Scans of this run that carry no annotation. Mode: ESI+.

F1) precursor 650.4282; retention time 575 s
(55.9749, 38) (81.0662, 39)
(83.0786, 49) (88.0410, 37)
(95.0780, 45) (112.1116, 41)
(173.0892, 38) (182.1089, 42)
(211.1920, 81) (225.2054, 67)
(240.2175, 44) (254.2278, 107)
(255.2307, 37) (285.2157, 49)
(299.2411, 89) (509.4203, 999)
(510.4213, 474) (511.4269, 47)
(516.3082, 43) (647.4290, 40)
(648.4311, 71) (648.6942, 44)

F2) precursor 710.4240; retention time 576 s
(120.9588, 330) (131.0778, 172)
(145.9890, 208) (146.0838, 282)
(163.9976, 999) (211.1956, 256)
(237.2042, 160) (302.2261, 194)
(351.2116, 258) (389.2218, 161)
(447.2646, 181) (467.2739, 185)
(547.4333, 351) (548.4363, 298)
(566.4689, 241) (569.4134, 363)
(571.4282, 502) (572.4357, 226)
(612.8851, 154) (668.3765, 169)
(679.4186, 155) (710.4324, 359)

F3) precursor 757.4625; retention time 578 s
(95.0843, 47) (120.9608, 43)
(165.1565, 84) (175.1228, 43)
(176.9818, 67) (184.0648, 848)
(194.9935, 999) (299.2422, 43)
(380.2264, 53) (487.7943, 48)
(554.8314, 42) (563.4711, 160)
(573.4639, 58) (585.4522, 65)
(586.4648, 44) (589.4854, 43)
(612.1873, 41) (613.4854, 45)
(670.9315, 44) (699.4503, 72)
(755.4211, 114) (757.4617, 148)

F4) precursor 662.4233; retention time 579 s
(95.0761, 165) (102.0577, 119)
(113.1252, 119) (115.0666, 104)
(121.0906, 123) (124.0712, 98)
(135.1059, 121) (164.0820, 110)
(211.1897, 142) (239.2198, 137)
(254.2312, 142) (266.2344, 104)
(280.2431, 111) (282.2620, 120)
(285.2222, 115) (313.2510, 119)
(380.2228, 110) (389.2208, 89)
(521.4155, 999) (522.4178, 323)
(523.4319, 729) (524.4334, 165)

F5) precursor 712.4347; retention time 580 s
(89.0543, 84) (92.0487, 86)
(97.0939, 128) (109.0944, 112)
(117.0604, 97) (120.9575, 183)
(145.0892, 115) (159.1005, 91)
(163.9952, 195) (194.9867, 85)
(240.2323, 82) (333.2195, 115)
(371.2081, 79) (438.2520, 109)
(480.2705, 78) (547.4332, 89)
(569.4219, 82) (571.4280, 999)
(572.4335, 394) (573.4279, 95)
(641.3875, 103) (710.4069, 140)

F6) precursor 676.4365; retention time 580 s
(117.0797, 119) (120.9536, 118)
(135.1060, 97) (284.7918, 97)
(294.2616, 111) (342.2003, 114)
(380.2148, 122) (409.2383, 102)
(435.2468, 122) (503.2761, 104)
(506.2947, 110) (535.4292, 999)
(536.4357, 605) (537.4384, 238)
(554.3285, 104) (642.3998, 106)
(671.8875, 103) (673.4763, 180)
(673.6496, 186) (673.7283, 133)
(673.9138, 125) (674.4828, 142)

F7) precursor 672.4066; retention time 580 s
(95.0803, 139) (109.0902, 152)
(117.0784, 170) (120.9576, 309)
(124.0684, 183) (163.9938, 541)
(186.1158, 175) (237.2014, 144)
(261.1954, 136) (389.2233, 146)
(496.7930, 218) (509.4159, 320)
(510.4155, 182) (525.3045, 155)
(531.3966, 237) (535.4299, 999)
(577.4795, 217) (612.8582, 150)
(630.3624, 182) (641.3804, 136)
(670.3989, 205) (672.4087, 373)

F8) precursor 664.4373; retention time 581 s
(93.0659, 61) (95.0784, 108)
(109.0926, 158) (111.1077, 63)
(123.1063, 65) (124.0699, 66)
(137.1256, 60) (168.0961, 64)
(211.1889, 101) (280.2369, 63)
(331.1899, 62) (438.2479, 63)
(447.2621, 69) (458.2702, 72)
(521.4146, 385) (521.5152, 66)
(522.4172, 135) (523.4285, 999)
(524.4344, 233) (525.4340, 79)
(525.8139, 64) (612.3626, 83)

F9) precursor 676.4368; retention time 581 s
(85.0975, 94) (120.9569, 165)
(123.1091, 92) (135.1056, 104)
(149.0683, 112) (186.1077, 166)
(190.1094, 97) (225.2056, 148)
(237.1982, 128) (438.2617, 101)
(533.4118, 84) (535.4286, 999)
(536.4279, 344) (537.4342, 140)
(554.8259, 127) (577.4777, 105)
(578.4883, 97) (641.3805, 109)
(670.4061, 188) (670.9481, 85)
(673.3981, 121) (673.4742, 110)

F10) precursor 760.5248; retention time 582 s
(120.9525, 62) (124.9874, 56)
(131.0749, 78) (137.0938, 51)
(138.0872, 48) (144.0747, 53)
(184.0588, 999) (185.0601, 77)
(186.1118, 68) (194.9882, 587)
(195.9903, 58) (343.1929, 47)
(467.2717, 50) (468.2648, 79)
(496.2749, 70) (586.4449, 51)
(589.4684, 130) (590.4795, 80)
(757.4311, 81) (757.7130, 68)
(758.4443, 84) (760.5309, 52)

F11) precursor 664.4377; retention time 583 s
(95.0781, 174) (109.0912, 118)
(117.0838, 121) (124.0719, 66)
(211.1889, 117) (219.1933, 61)
(221.2101, 58) (225.2089, 63)
(239.2185, 77) (273.1449, 58)
(280.2404, 62) (313.2505, 76)
(380.2162, 65) (447.2632, 59)
(467.7754, 77) (505.2869, 75)
(521.4157, 560) (522.4202, 76)
(523.4299, 999) (524.4332, 323)
(525.4355, 77) (661.3948, 68)

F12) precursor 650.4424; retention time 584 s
(85.0952, 23) (95.0809, 40)
(109.0946, 44) (111.1093, 19)
(123.1109, 72) (137.1267, 24)
(151.1414, 18) (193.1864, 20)
(211.1950, 105) (225.2108, 110)
(226.2115, 20) (240.2201, 21)
(254.2356, 79) (255.2392, 27)
(268.2509, 20) (271.2110, 18)
(285.2294, 64) (299.2458, 60)
(509.4305, 999) (509.5297, 19)
(510.4340, 365) (511.4369, 80)

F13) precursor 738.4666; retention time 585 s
(117.0857, 181) (137.1253, 259)
(145.0900, 267) (164.0028, 336)
(182.1071, 222) (184.0650, 593)
(185.0684, 307) (302.2346, 214)
(409.2434, 242) (435.2784, 205)
(441.2216, 164) (563.4665, 250)
(577.4854, 182) (583.8868, 195)
(597.4590, 999) (598.4569, 409)
(599.4628, 240) (612.3977, 184)
(612.8888, 189) (697.4419, 176)
(735.9470, 230) (736.2026, 195)

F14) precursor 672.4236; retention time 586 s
(120.9605, 403) (164.0024, 999)
(165.0036, 165) (177.1044, 154)
(186.1133, 147) (211.1987, 153)
(233.1628, 192) (268.2470, 157)
(342.2026, 152) (380.2206, 189)
(496.8011, 146) (509.4327, 607)
(510.4312, 343) (531.4132, 493)
(532.4161, 259) (535.4435, 856)
(583.3617, 166) (629.3845, 272)
(630.3837, 158) (641.4026, 183)
(641.8922, 211) (672.4241, 384)

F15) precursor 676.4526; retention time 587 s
(95.0788, 73) (109.0931, 117)
(120.9624, 58) (123.1110, 72)
(137.1243, 53) (146.0862, 105)
(149.1234, 68) (164.0002, 98)
(211.1960, 70) (225.2062, 71)
(237.2111, 74) (458.2639, 65)
(510.4261, 61) (532.4176, 80)
(535.4411, 999) (536.4458, 460)
(537.4487, 134) (538.4353, 55)
(554.3572, 57) (554.8436, 67)
(673.4194, 72) (673.6675, 66)

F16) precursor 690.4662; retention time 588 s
(95.0789, 91) (102.0608, 63)
(109.0925, 99) (133.0784, 104)
(135.1077, 88) (137.1305, 80)
(149.1290, 80) (219.1994, 89)
(233.1590, 83) (239.2291, 65)
(265.2401, 77) (282.2641, 72)
(380.2264, 68) (547.4394, 383)
(548.4425, 123) (549.4570, 999)
(550.4594, 337) (551.4641, 204)
(552.4716, 186) (583.3599, 125)
(687.4850, 92) (688.4280, 77)

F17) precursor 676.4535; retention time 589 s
(85.0979, 53) (89.0525, 44)
(95.0806, 63) (97.0955, 53)
(109.0952, 75) (135.1104, 60)
(137.1229, 60) (149.1297, 48)
(150.1249, 44) (164.0041, 48)
(219.1967, 49) (237.2071, 77)
(285.2191, 53) (311.2404, 43)
(325.2555, 43) (380.2169, 68)
(438.2708, 60) (535.4426, 999)
(536.4460, 494) (537.4514, 100)
(674.1831, 44) (674.4177, 49)

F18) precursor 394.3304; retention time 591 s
(106.0614, 6) (134.0911, 244)
(135.0955, 27) (233.1254, 6)
(252.1633, 5) (282.2106, 6)
(283.2096, 5) (322.2402, 22)
(323.2470, 41) (324.2493, 11)
(355.2367, 5) (394.3302, 999)

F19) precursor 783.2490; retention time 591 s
(115.0694, 283) (124.0761, 341)
(153.0881, 293) (157.0961, 434)
(168.0990, 410) (175.1037, 290)
(177.1071, 351) (184.0626, 305)
(194.9963, 999) (198.9632, 358)
(371.2264, 353) (409.7612, 324)
(447.2717, 288) (493.6522, 295)
(525.3289, 327) (583.3641, 384)
(612.3877, 317) (737.4790, 408)
(779.7369, 319) (779.9950, 519)
(780.2372, 391) (780.4875, 427)

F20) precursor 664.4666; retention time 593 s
(81.0674, 52) (85.0957, 54)
(95.0822, 59) (108.0837, 48)
(109.0952, 124) (111.1118, 48)
(123.1118, 63) (146.0923, 46)
(183.1059, 53) (211.1988, 102)
(239.2270, 70) (254.2410, 103)
(282.2670, 44) (285.2314, 64)
(409.7507, 60) (496.3245, 53)
(521.4366, 61) (523.4526, 999)
(524.4537, 330) (525.4608, 87)
(612.3835, 47) (662.4390, 46)

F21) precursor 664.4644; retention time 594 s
(95.0804, 62) (109.0969, 87)
(123.1129, 89) (137.1267, 53)
(166.1228, 50) (186.1160, 72)
(202.7816, 56) (211.1993, 118)
(239.2294, 60) (254.2395, 130)
(255.2431, 67) (285.2281, 50)
(351.2055, 48) (409.2500, 59)
(447.2805, 69) (523.4507, 999)
(524.4537, 471) (525.4566, 130)
(554.3488, 71) (619.3774, 51)
(641.9055, 58) (662.9274, 50)

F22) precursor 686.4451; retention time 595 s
(80.0506, 283) (81.0666, 177)
(85.0972, 149) (109.0956, 194)
(120.9591, 260) (124.0757, 153)
(147.0978, 189) (164.0020, 624)
(206.1242, 168) (211.1965, 189)
(239.2224, 191) (523.4490, 177)
(525.8441, 186) (546.4285, 227)
(547.4552, 440) (549.4638, 999)
(643.4056, 234) (644.4101, 160)
(683.1035, 151) (683.4052, 179)
(684.4173, 201) (686.4454, 291)

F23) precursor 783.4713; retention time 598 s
(133.0798, 427) (146.0813, 367)
(157.0956, 454) (168.0967, 337)
(175.1198, 430) (186.1121, 403)
(194.9931, 427) (351.2009, 479)
(380.2213, 418) (429.2464, 379)
(467.2814, 316) (496.2901, 367)
(525.3110, 560) (583.3506, 322)
(612.3650, 352) (641.8954, 307)
(670.9168, 644) (699.4283, 325)
(728.9359, 301) (780.2138, 310)
(780.4677, 397) (783.4724, 999)

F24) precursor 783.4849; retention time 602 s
(168.0967, 488) (184.0669, 255)
(194.9931, 311) (254.8267, 195)
(380.7280, 282) (409.2375, 341)
(409.7418, 204) (467.2810, 341)
(467.7713, 262) (496.8007, 202)
(554.3519, 262) (554.8474, 233)
(562.3486, 195) (582.3505, 219)
(612.3772, 280) (612.8694, 249)
(670.4124, 273) (779.9714, 264)
(780.2101, 486) (780.4827, 287)
(780.7448, 208) (783.4850, 999)

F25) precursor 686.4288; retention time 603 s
(95.0788, 383) (102.0625, 407)
(108.0794, 194) (120.9603, 453)
(124.0729, 309) (163.9985, 999)
(175.1003, 500) (438.2544, 283)
(473.9612, 216) (523.4413, 554)
(524.4428, 254) (528.2754, 206)
(545.4210, 436) (546.4288, 314)
(549.4522, 886) (549.5299, 225)
(550.4667, 242) (643.3922, 671)
(644.3992, 278) (670.4161, 230)
(680.4335, 232) (686.4290, 345)

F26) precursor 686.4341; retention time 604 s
(95.0805, 170) (97.0942, 208)
(117.0862, 207) (120.9581, 232)
(164.0000, 565) (177.1076, 173)
(239.2251, 205) (280.2476, 148)
(447.2659, 125) (523.4435, 412)
(524.4492, 227) (525.3206, 240)
(525.4567, 148) (545.4244, 388)
(549.4577, 999) (550.4579, 137)
(554.8582, 162) (643.3989, 174)
(645.3909, 127) (671.4188, 186)
(684.9249, 205) (686.4364, 301)

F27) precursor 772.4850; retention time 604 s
(95.0832, 246) (102.0608, 351)
(133.0781, 255) (153.0946, 219)
(168.0985, 269) (175.1302, 274)
(194.9936, 750) (205.1333, 253)
(369.7857, 214) (409.2479, 440)
(467.2835, 230) (467.7997, 237)
(496.3008, 299) (554.3419, 221)
(554.8536, 233) (577.4888, 404)
(583.3550, 363) (612.8733, 388)
(768.9522, 244) (769.4663, 335)
(770.4697, 290) (772.4789, 999)

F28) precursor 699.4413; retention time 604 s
(102.0624, 214) (120.9600, 244)
(124.0735, 356) (146.0862, 201)
(163.9984, 452) (175.1284, 285)
(186.1178, 308) (237.2094, 315)
(313.1795, 365) (367.1985, 267)
(438.2621, 301) (448.2731, 214)
(525.3062, 244) (535.4390, 449)
(554.3469, 214) (557.4245, 201)
(561.4578, 805) (562.4633, 424)
(577.4887, 253) (655.3935, 408)
(697.4086, 262) (699.4422, 999)

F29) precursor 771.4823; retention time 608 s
(117.0852, 459) (168.0945, 455)
(173.1369, 355) (194.9921, 999)
(197.1180, 378) (233.1625, 521)
(239.2221, 347) (380.2152, 459)
(409.2379, 366) (447.2596, 417)
(467.2758, 366) (467.7880, 544)
(485.2808, 351) (505.3045, 525)
(525.3107, 463) (554.3311, 548)
(634.8910, 501) (642.4017, 389)
(670.8973, 339) (671.3997, 366)
(737.4442, 363) (768.7211, 729)

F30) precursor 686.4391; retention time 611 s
(120.9595, 170) (124.0775, 145)
(146.0847, 201) (164.0000, 510)
(237.2125, 184) (264.1638, 180)
(409.2498, 239) (415.9220, 144)
(438.2729, 169) (467.7894, 211)
(523.4424, 446) (524.4518, 311)
(525.3361, 167) (545.4230, 233)
(549.4607, 999) (554.3419, 155)
(612.3836, 133) (612.8823, 194)
(643.4129, 167) (670.4132, 159)
(683.4106, 183) (686.4372, 186)

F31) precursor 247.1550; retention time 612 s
(83.0536, 91) (98.0436, 113)
(107.0577, 117) (124.0816, 999)
(125.0827, 95) (140.0449, 81)
(148.0819, 497) (148.1092, 109)
(149.0639, 67) (149.0907, 65)
(152.0519, 98) (161.1105, 78)
(165.1059, 160) (178.0642, 92)
(184.2095, 95) (185.0874, 85)
(187.1213, 68) (190.0669, 85)
(191.1015, 78) (205.0916, 68)
(231.1931, 61) (245.0975, 67)

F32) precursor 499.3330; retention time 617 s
(90.9698, 70) (116.1429, 70)
(133.0732, 81) (148.0065, 109)
(171.0659, 70) (184.0052, 66)
(195.0936, 99) (200.8495, 74)
(211.0589, 74) (232.0854, 90)
(271.1430, 81) (273.1600, 999)
(274.1531, 164) (312.1431, 81)
(327.1973, 111) (331.1609, 66)
(365.1066, 86) (442.7588, 81)
(497.3485, 114) (497.3937, 95)
(497.4651, 68) (499.3294, 126)

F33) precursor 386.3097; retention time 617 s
(107.0415, 51) (141.0904, 50)
(147.0431, 42) (177.1113, 51)
(191.1625, 51) (202.0063, 44)
(210.9578, 43) (241.0772, 51)
(245.0970, 52) (245.1374, 51)
(259.8940, 44) (268.1235, 44)
(268.9183, 66) (287.1242, 50)
(296.2173, 45) (349.1273, 43)
(360.1779, 44) (363.0698, 63)
(370.2780, 43) (372.2747, 56)
(384.2902, 53) (386.3107, 999)

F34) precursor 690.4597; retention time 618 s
(111.1095, 84) (123.1058, 78)
(124.0713, 77) (137.1209, 70)
(157.0922, 97) (163.9965, 120)
(164.0823, 62) (175.1190, 100)
(215.1304, 112) (223.1163, 78)
(254.2327, 64) (265.2333, 95)
(371.2158, 68) (415.9127, 88)
(468.2909, 107) (496.8043, 65)
(525.3159, 70) (525.4288, 88)
(549.4483, 999) (550.4526, 397)
(551.4548, 157) (670.9088, 115)

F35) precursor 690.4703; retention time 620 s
(83.0801, 82) (133.0783, 102)
(146.0840, 139) (164.0000, 136)
(175.1251, 115) (237.2116, 146)
(265.2414, 78) (311.2387, 99)
(343.1986, 87) (424.2399, 99)
(438.2575, 114) (467.7944, 75)
(473.9629, 86) (525.3291, 90)
(549.4598, 999) (550.4628, 276)
(551.4651, 146) (612.3738, 117)
(612.8795, 115) (641.4066, 76)
(670.4289, 97) (688.4319, 80)

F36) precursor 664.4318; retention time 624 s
(81.0600, 54) (95.0756, 78)
(97.0926, 69) (107.0780, 34)
(109.0955, 36) (117.0837, 43)
(123.1059, 64) (211.1884, 160)
(239.2163, 93) (254.2262, 36)
(285.2171, 46) (313.2462, 64)
(429.2436, 39) (493.6031, 35)
(523.4244, 999) (523.8906, 35)
(524.2326, 39) (524.4285, 387)
(525.4278, 124) (555.3237, 70)
(654.0266, 38) (662.3922, 47)

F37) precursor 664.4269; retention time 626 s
(85.1107, 31) (95.0768, 131)
(102.0626, 37) (109.0878, 38)
(114.1236, 35) (123.1052, 66)
(211.1851, 97) (212.1937, 38)
(239.2123, 59) (254.2280, 76)
(282.2499, 35) (285.2146, 33)
(409.2313, 36) (518.9669, 29)
(523.4208, 999) (524.4281, 398)
(525.4223, 41) (526.6345, 34)
(584.8348, 31) (661.3728, 36)
(662.7385, 31) (662.8989, 35)

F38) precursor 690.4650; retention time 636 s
(95.0808, 175) (120.9581, 97)
(123.1103, 192) (219.1993, 158)
(265.2405, 105) (438.2589, 154)
(447.2667, 107) (459.9326, 127)
(482.7919, 109) (496.3006, 150)
(546.4136, 119) (549.4550, 999)
(550.4599, 261) (551.4559, 123)
(554.3356, 106) (554.8333, 115)
(583.3506, 123) (612.8811, 101)
(679.4274, 102) (687.9188, 127)
(688.1816, 163) (688.9228, 134)

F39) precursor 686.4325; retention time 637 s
(117.0828, 176) (120.9593, 158)
(163.9998, 420) (409.2397, 264)
(438.2603, 169) (447.2649, 153)
(467.2788, 452) (487.2950, 166)
(496.3031, 229) (523.4427, 525)
(525.3130, 150) (545.4188, 311)
(549.4528, 999) (557.2975, 150)
(612.3801, 318) (612.8860, 151)
(641.8940, 176) (643.3926, 167)
(670.4399, 176) (670.9219, 189)
(682.0735, 167) (686.4338, 166)

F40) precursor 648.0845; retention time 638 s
(48.9887, 202) (118.0941, 227)
(157.8368, 221) (168.1007, 210)
(201.0183, 302) (351.2147, 208)
(351.7253, 221) (380.2405, 354)
(389.2426, 260) (409.2497, 216)
(439.2827, 255) (447.2762, 271)
(454.9544, 224) (458.2847, 219)
(468.3037, 285) (496.3168, 257)
(496.8225, 288) (506.6552, 235)
(525.8323, 459) (526.8482, 213)
(584.3747, 208) (648.0847, 999)

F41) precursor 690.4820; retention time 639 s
(117.0899, 263) (121.0978, 157)
(180.0959, 234) (239.2274, 188)
(267.8183, 176) (280.2533, 186)
(380.2525, 178) (409.7538, 217)
(447.2706, 190) (524.4699, 169)
(549.4667, 999) (550.4731, 460)
(551.4770, 282) (554.8620, 186)
(612.3702, 161) (643.3826, 167)
(670.4358, 175) (671.4184, 219)
(677.1520, 165) (688.1914, 694)
(688.4449, 211) (688.6879, 656)

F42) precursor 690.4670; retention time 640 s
(95.0797, 299) (109.1030, 205)
(120.9595, 200) (157.1143, 188)
(237.2087, 229) (291.2042, 154)
(311.2354, 180) (313.2574, 159)
(409.7418, 153) (503.2878, 195)
(524.4572, 187) (549.4552, 999)
(550.4559, 292) (551.4687, 172)
(563.3424, 164) (583.8524, 166)
(641.8929, 166) (644.4162, 156)
(687.4362, 197) (688.1802, 616)
(688.4302, 685) (688.6758, 188)

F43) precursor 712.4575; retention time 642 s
(120.9601, 299) (123.1107, 158)
(164.0006, 999) (194.1135, 144)
(373.2160, 152) (447.2723, 146)
(467.8104, 187) (468.0649, 154)
(482.2864, 154) (549.4632, 715)
(554.8427, 185) (571.4414, 540)
(572.4351, 154) (572.4791, 146)
(575.4757, 165) (583.4036, 175)
(612.3686, 199) (669.4192, 282)
(671.3973, 156) (709.9559, 195)
(710.4373, 284) (712.4545, 569)

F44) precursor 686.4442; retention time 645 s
(95.0767, 246) (117.0863, 643)
(133.0803, 334) (146.0894, 452)
(157.1154, 271) (164.0014, 580)
(377.2228, 274) (415.9250, 345)
(438.2701, 290) (512.6511, 397)
(525.3295, 304) (545.4236, 353)
(548.3292, 279) (549.4639, 999)
(554.3472, 326) (583.3734, 323)
(583.8624, 400) (612.3813, 276)
(643.3987, 350) (679.4337, 252)
(683.1145, 378) (686.4409, 438)

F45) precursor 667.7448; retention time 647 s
(89.0517, 103) (117.0899, 128)
(124.0768, 120) (146.0811, 103)
(165.0803, 117) (254.2282, 170)
(352.2133, 103) (371.2743, 119)
(379.2144, 104) (395.8923, 104)
(429.2491, 110) (467.2766, 109)
(473.3275, 103) (495.3008, 117)
(523.4371, 419) (524.4380, 246)
(525.2975, 104) (570.3505, 104)
(612.3810, 149) (641.8865, 148)
(651.6515, 122) (667.7445, 999)

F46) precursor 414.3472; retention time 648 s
(80.9423, 82) (123.0690, 67)
(144.1677, 71) (169.0061, 80)
(178.0607, 67) (179.1073, 102)
(205.1104, 80) (205.9140, 66)
(214.0047, 75) (233.1179, 67)
(277.1474, 73) (299.1765, 83)
(313.1829, 96) (327.2004, 100)
(354.4026, 83) (372.1328, 69)
(384.3180, 78) (411.1576, 97)
(411.4035, 86) (411.4500, 74)
(412.2345, 69) (414.3464, 999)

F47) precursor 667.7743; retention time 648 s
(83.0884, 203) (99.0922, 190)
(102.0714, 231) (117.0888, 160)
(183.1044, 180) (186.1231, 235)
(211.2008, 276) (233.1651, 238)
(273.1779, 163) (371.2378, 165)
(395.9145, 167) (438.2818, 216)
(454.9556, 160) (487.3178, 175)
(523.4598, 297) (524.4611, 366)
(524.5002, 167) (583.3797, 214)
(611.8928, 160) (612.9407, 165)
(615.0538, 195) (667.7742, 999)

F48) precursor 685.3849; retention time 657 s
(85.0922, 151) (120.9557, 222)
(124.0776, 187) (163.9949, 413)
(172.0903, 171) (234.1568, 222)
(313.1763, 157) (351.7043, 175)
(380.2147, 232) (409.2262, 317)
(431.7506, 155) (438.2383, 234)
(467.7684, 230) (495.2770, 167)
(495.7799, 167) (496.2968, 191)
(545.4060, 151) (576.3300, 205)
(611.0497, 151) (643.3736, 189)
(644.3821, 185) (685.3853, 999)

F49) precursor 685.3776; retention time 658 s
(108.0826, 99) (120.9557, 88)
(124.0764, 98) (144.0620, 85)
(163.9965, 149) (186.1114, 89)
(205.1657, 96) (335.1736, 95)
(351.8639, 88) (435.2572, 89)
(438.7456, 125) (496.7878, 89)
(523.4222, 122) (531.9819, 87)
(545.4071, 149) (549.4363, 193)
(591.3693, 96) (643.3875, 114)
(644.3779, 88) (679.4019, 117)
(683.3174, 103) (685.3763, 999)

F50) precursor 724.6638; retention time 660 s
(177.0900, 230) (215.1244, 272)
(229.1003, 206) (371.1885, 225)
(407.8806, 209) (409.2285, 313)
(416.2316, 338) (438.2325, 283)
(438.7350, 329) (456.2420, 236)
(496.2648, 200) (505.2961, 236)
(525.7978, 209) (554.8116, 354)
(563.3177, 200) (584.3379, 255)
(612.3487, 313) (615.6633, 206)
(685.3605, 999) (686.3633, 928)
(721.8771, 228) (724.6622, 428)

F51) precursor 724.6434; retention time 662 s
(117.0763, 159) (157.0860, 151)
(187.1008, 147) (244.1341, 157)
(261.1926, 147) (357.8509, 180)
(397.2180, 157) (406.8713, 149)
(435.2484, 163) (458.2880, 149)
(467.7536, 256) (497.2595, 163)
(525.2837, 308) (590.9642, 149)
(597.3358, 153) (604.6356, 149)
(620.8386, 159) (680.1402, 195)
(681.7223, 193) (685.3560, 698)
(722.5925, 174) (724.6521, 999)

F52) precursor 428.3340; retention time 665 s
(90.9679, 77) (119.0676, 57)
(140.0498, 67) (158.9438, 62)
(176.0393, 57) (220.9886, 55)
(226.9184, 64) (233.1427, 75)
(244.1415, 54) (261.1182, 61)
(288.1792, 55) (297.1463, 53)
(307.1804, 56) (308.9003, 53)
(329.1677, 53) (341.1325, 54)
(347.1210, 52) (385.1634, 52)
(412.0755, 58) (413.3273, 63)
(426.2703, 56) (428.3341, 999)

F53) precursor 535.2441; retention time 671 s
(85.0182, 130) (148.9535, 85)
(161.0026, 90) (162.9887, 130)
(172.0075, 86) (178.8711, 88)
(200.0315, 76) (233.0371, 78)
(283.0661, 90) (288.0677, 78)
(290.0414, 94) (308.7358, 111)
(317.1328, 104) (325.1690, 86)
(343.1747, 90) (352.1826, 104)
(400.1369, 99) (466.1310, 81)
(482.1321, 80) (490.2229, 80)
(533.3015, 96) (535.2441, 999)

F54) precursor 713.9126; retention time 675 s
(90.9636, 323) (115.0627, 480)
(124.0709, 430) (163.9921, 905)
(175.1123, 600) (295.1976, 314)
(333.6856, 340) (377.8662, 340)
(409.2180, 690) (427.4804, 309)
(453.9005, 305) (484.7692, 363)
(549.4338, 354) (550.4308, 318)
(551.4371, 426) (571.4019, 703)
(641.3729, 403) (670.3787, 466)
(710.3926, 309) (711.3600, 340)
(712.3931, 583) (713.9044, 999)

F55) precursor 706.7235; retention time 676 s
(313.1595, 150) (377.2038, 227)
(380.6942, 217) (389.1978, 192)
(417.2202, 190) (438.2322, 195)
(448.2335, 188) (455.2298, 205)
(467.2379, 190) (496.2635, 210)
(514.7678, 143) (525.2631, 170)
(528.7832, 145) (531.9445, 187)
(555.2929, 168) (583.3175, 173)
(591.8178, 148) (641.3546, 178)
(670.3598, 202) (699.3915, 173)
(703.6317, 182) (706.7231, 999)

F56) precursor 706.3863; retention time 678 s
(117.0781, 214) (215.1165, 119)
(255.1260, 157) (291.1745, 120)
(353.1925, 113) (389.1960, 178)
(396.8736, 208) (409.2112, 164)
(434.1833, 126) (438.7293, 115)
(493.5975, 117) (496.7662, 164)
(526.2856, 176) (554.3011, 155)
(554.8041, 214) (563.3055, 196)
(569.9923, 117) (679.3643, 119)
(702.9346, 171) (703.1288, 165)
(703.3969, 144) (706.3875, 999)

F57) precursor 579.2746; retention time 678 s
(148.9680, 145) (156.0175, 98)
(160.9976, 98) (169.0329, 108)
(178.9485, 90) (179.0708, 88)
(203.0372, 96) (218.0653, 80)
(233.0405, 88) (241.0097, 83)
(327.1794, 137) (343.1829, 82)
(373.1770, 211) (390.6964, 111)
(397.1786, 87) (399.2134, 113)
(447.1015, 108) (483.0744, 93)
(494.1822, 103) (576.3312, 95)
(577.3231, 106) (579.2734, 999)

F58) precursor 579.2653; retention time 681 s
(199.0317, 70) (233.0491, 76)
(250.9848, 68) (273.0791, 88)
(282.1503, 64) (283.0425, 78)
(283.2231, 66) (308.2434, 82)
(315.1308, 102) (327.1764, 111)
(359.1023, 71) (375.1935, 71)
(387.1813, 66) (436.1830, 74)
(459.8987, 83) (552.0078, 100)
(570.4622, 71) (576.5068, 84)
(577.2792, 120) (577.3193, 70)
(577.3690, 72) (579.2645, 999)

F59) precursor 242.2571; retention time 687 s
(86.0856, 103) (100.0980, 87)
(101.0989, 85) (116.9567, 90)
(128.1281, 79) (129.9843, 107)
(140.1075, 101) (141.8399, 95)
(142.1409, 999) (142.1634, 85)
(143.1463, 96) (144.0072, 96)
(149.0069, 76) (159.0640, 89)
(164.9208, 79) (172.0991, 106)
(175.0223, 109) (184.1851, 292)
(187.2032, 109) (222.0438, 81)
(226.2011, 89) (242.2555, 517)

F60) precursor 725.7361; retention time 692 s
(175.1083, 144) (366.0399, 55)
(380.2063, 60) (391.8224, 58)
(399.3420, 75) (409.7086, 61)
(455.2351, 55) (467.2409, 76)
(476.2412, 60) (495.2761, 54)
(496.2665, 142) (503.4895, 58)
(517.9542, 55) (525.2758, 56)
(531.9587, 61) (554.8107, 64)
(557.9475, 56) (595.3081, 58)
(611.0031, 54) (673.8625, 61)
(723.8908, 120) (725.7343, 999)

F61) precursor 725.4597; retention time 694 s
(156.0913, 86) (267.8222, 70)
(309.7933, 86) (331.1891, 85)
(358.2186, 68) (371.2208, 70)
(377.2351, 72) (447.2821, 74)
(467.2803, 190) (473.9517, 68)
(524.3120, 99) (551.6703, 75)
(556.3400, 71) (558.3157, 70)
(561.3353, 72) (660.7037, 69)
(670.9316, 110) (692.4391, 75)
(699.9502, 74) (712.6400, 77)
(721.5992, 74) (725.4639, 999)

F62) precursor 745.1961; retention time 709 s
(87.0508, 167) (109.1080, 194)
(244.1794, 134) (352.2530, 126)
(379.2956, 126) (409.2845, 152)
(415.9418, 136) (438.2941, 210)
(455.2990, 157) (470.3139, 122)
(505.3611, 146) (524.8685, 175)
(525.3802, 142) (548.3809, 233)
(563.3932, 169) (567.0560, 122)
(622.4355, 146) (647.4254, 124)
(702.9804, 157) (730.0112, 122)
(742.9427, 126) (745.2026, 999)

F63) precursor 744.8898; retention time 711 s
(99.0863, 125) (116.0979, 161)
(117.0994, 128) (177.1241, 121)
(215.1763, 138) (257.8658, 135)
(267.1970, 136) (349.3273, 126)
(350.2457, 128) (380.2721, 175)
(409.2913, 238) (409.7934, 229)
(429.8020, 120) (435.3010, 125)
(438.3127, 186) (467.3472, 171)
(496.3474, 121) (503.7742, 128)
(553.3923, 120) (583.4307, 284)
(591.4520, 118) (744.8850, 999)

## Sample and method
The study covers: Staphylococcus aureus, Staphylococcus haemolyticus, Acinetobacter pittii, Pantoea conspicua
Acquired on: maXis
Study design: Bacterial isolates from the International Space Station were extracted with 50% methanol and profiled by C18 LC-MS/MS in positive mode. The study pairs metabolomic data with metagenomes of each isolate. Runs include isolate samples, solvent and resuspension buffer blanks.
Preparation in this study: 50% MeOH extraction of bacterial isolates; C18 reversed-phase UHPLC, Bruker maXis Impact QTOF, positive mode LC-MS/MS, 5 uL injection.
Method: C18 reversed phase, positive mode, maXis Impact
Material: bacterial isolate extract
Extract: 50% methanol
Title: Metabolome vs Metagenome Project
Keywords: Bacteria, ISS
MassIVE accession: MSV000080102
